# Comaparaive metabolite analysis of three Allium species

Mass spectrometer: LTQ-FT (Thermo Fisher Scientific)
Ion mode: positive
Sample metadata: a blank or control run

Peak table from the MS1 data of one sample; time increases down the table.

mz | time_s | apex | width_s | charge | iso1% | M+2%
702.231 | 3134 | 2.1e4 | 66 | - | - | -
612.211 | 3134 | 1.4e4 | 39 | - | - | -
811.442 | 3136 | 1.7e4 | 48 | - | - | -
642.225 | 3136 | 1.4e4 | 67 | - | - | -
1042.484 | 3136 | 1.3e4 | 14 | - | - | -
817.264 | 3136 | 7.6e3 | 21 | - | - | -
521.129 | 3136 | 7.4e3 | 11 | - | - | -
1125.764 | 3136 | 7.3e3 | 27 | - | - | -
1254.545 | 3138 | 3.8e4 | 358 | 1 | 68 | -
701.401 | 3138 | 1.6e4 | 31 | - | - | -
575.108 | 3140 | 2.4e4 | 65 | - | - | -
554.196 | 3140 | 1.2e4 | 35 | - | - | -
538.142 | 3140 | 1.2e4 | 60 | - | - | -
864.315 | 3140 | 6.5e3 | 19 | - | - | -
1001.294 | 3142 | 2.1e4 | 48 | - | - | -
868.266 | 3142 | 1.7e4 | 50 | - | - | -
608.270 | 3142 | 1.5e4 | 17 | - | - | -
1125.728 | 3142 | 1.5e4 | 31 | - | - | -
968.300 | 3142 | 1.4e4 | 12 | - | - | -
810.958 | 3142 | 1.1e4 | 17 | - | - | -
628.185 | 3144 | 4.4e4 | 200 | - | - | -
929.262 | 3144 | 1.0e4 | 25 | - | - | -
865.295 | 3144 | 1.0e4 | 27 | - | - | -
470.359 | 3146 | 2.5e4 | 69 | - | - | -
311.995 | 3146 | 2.3e4 | 35 | - | - | -
642.200 | 3146 | 1.7e4 | 33 | - | - | -
280.249 | 3146 | 1.6e4 | 33 | - | - | -
557.174 | 3146 | 1.4e4 | 10 | - | - | -
461.332 | 3148 | 2.0e4 | 14 | - | - | -
271.189 | 3148 | 1.7e4 | 115 | - | - | -
811.907 | 3148 | 1.6e4 | 15 | - | - | -
718.214 | 3148 | 1.2e4 | 72 | - | - | -
570.829 | 3148 | 1.2e4 | 16 | - | - | -
858.209 | 3150 | 2.2e4 | 29 | - | - | -
663.456 | 3150 | 2.0e4 | 69 | - | - | -
755.243 | 3150 | 2.0e4 | 8 | - | - | -
609.314 | 3150 | 1.8e4 | 54 | - | - | -
852.395 | 3150 | 1.4e4 | 27 | - | - | -
890.218 | 3150 | 1.2e4 | 16 | - | - | -
1139.699 | 3150 | 1.1e4 | 14 | - | - | -
628.219 | 3152 | 1.9e4 | 17 | - | - | -
359.751 | 3152 | 1.6e4 | 16 | - | - | -
568.184 | 3152 | 1.0e4 | 19 | - | - | -
382.030 | 3154 | 2.9e4 | 14 | - | - | -
593.149 | 3154 | 1.6e4 | 43 | - | - | -
810.873 | 3154 | 1.3e4 | 39 | - | - | -
570.327 | 3156 | 2.2e4 | 88 | - | - | -
1272.689 | 3156 | 1.5e4 | 27 | - | - | -
1101.667 | 3156 | 1.5e4 | 27 | - | - | -
1109.669 | 3156 | 1.2e4 | 10 | - | - | -
903.284 | 3156 | 8.0e3 | 21 | - | - | -
1123.719 | 3158 | 4.8e4 | 16 | - | - | -
799.163 | 3158 | 1.5e4 | 17 | - | - | -
1272.791 | 3158 | 1.3e4 | 29 | - | - | -
376.028 | 3158 | 1.1e4 | 14 | - | - | -
609.209 | 3158 | 1.0e4 | 25 | - | - | -
1125.654 | 3160 | 3.6e4 | 382 | - | - | -
469.348 | 3160 | 1.7e4 | 47 | - | - | -
716.247 | 3160 | 8.1e3 | 19 | - | - | -
965.331 | 3160 | 7.9e3 | 16 | - | - | -
1006.250 | 3162 | 2.0e4 | 16 | - | - | -
1123.593 | 3162 | 1.3e4 | 14 | - | - | -
377.048 | 3162 | 1.1e4 | 29 | - | - | -
1042.485 | 3162 | 8.9e3 | 16 | - | - | -
378.019 | 3162 | 8.3e3 | 27 | - | - | -
781.191 | 3164 | 2.2e4 | 14 | 1 | 61 | -
519.124 | 3164 | 6.3e3 | 16 | - | - | -
810.375 | 3165 | 1.9e4 | 20 | - | - | -
1015.311 | 3165 | 1.7e4 | 24 | - | - | -
810.291 | 3165 | 1.4e4 | 12 | - | - | -
308.001 | 3168 | 5.2e4 | 23 | - | - | -
371.102 | 3168 | 3.8e4 | 55 | - | - | -
382.030 | 3168 | 3.0e4 | 53 | - | - | -
707.172 | 3168 | 1.8e4 | 31 | - | - | -
391.286 | 3168 | 1.5e4 | 16 | - | - | -
855.249 | 3168 | 1.3e4 | 12 | - | - | -
815.186 | 3168 | 1.1e4 | 12 | - | - | -
378.024 | 3168 | 8.6e3 | 10 | - | - | -
694.500 | 3169 | 2.0e4 | 33 | - | - | -
892.237 | 3169 | 1.8e4 | 86 | - | - | -
568.183 | 3169 | 1.5e4 | 24 | - | - | -
236.186 | 3169 | 1.5e4 | 16 | - | - | -
871.164 | 3169 | 1.5e4 | 35 | - | - | -
556.165 | 3169 | 1.3e4 | 29 | - | - | -
889.217 | 3169 | 1.2e4 | 12 | - | - | -
926.249 | 3169 | 1.1e4 | 37 | - | - | -
938.317 | 3169 | 1.1e4 | 35 | 1 | 89 | -
865.237 | 3169 | 9.8e3 | 29 | - | - | -
718.230 | 3171 | 4.9e4 | 171 | - | - | -
776.220 | 3171 | 2.5e4 | 20 | 1 | 44 | -
1077.272 | 3171 | 2.0e4 | 14 | - | - | -
610.215 | 3171 | 2.0e4 | 31 | - | - | -
704.199 | 3171 | 1.6e4 | 131 | - | - | -
703.201 | 3171 | 1.6e4 | 72 | - | - | -
1495.672 | 3171 | 1.6e4 | 16 | - | - | -
702.243 | 3171 | 1.4e4 | 96 | - | - | -
1125.730 | 3171 | 1.3e4 | 14 | - | - | -
894.281 | 3171 | 1.2e4 | 8 | - | - | -
723.146 | 3173 | 2.7e4 | 69 | - | - | -
818.217 | 3173 | 2.0e4 | 25 | - | - | -
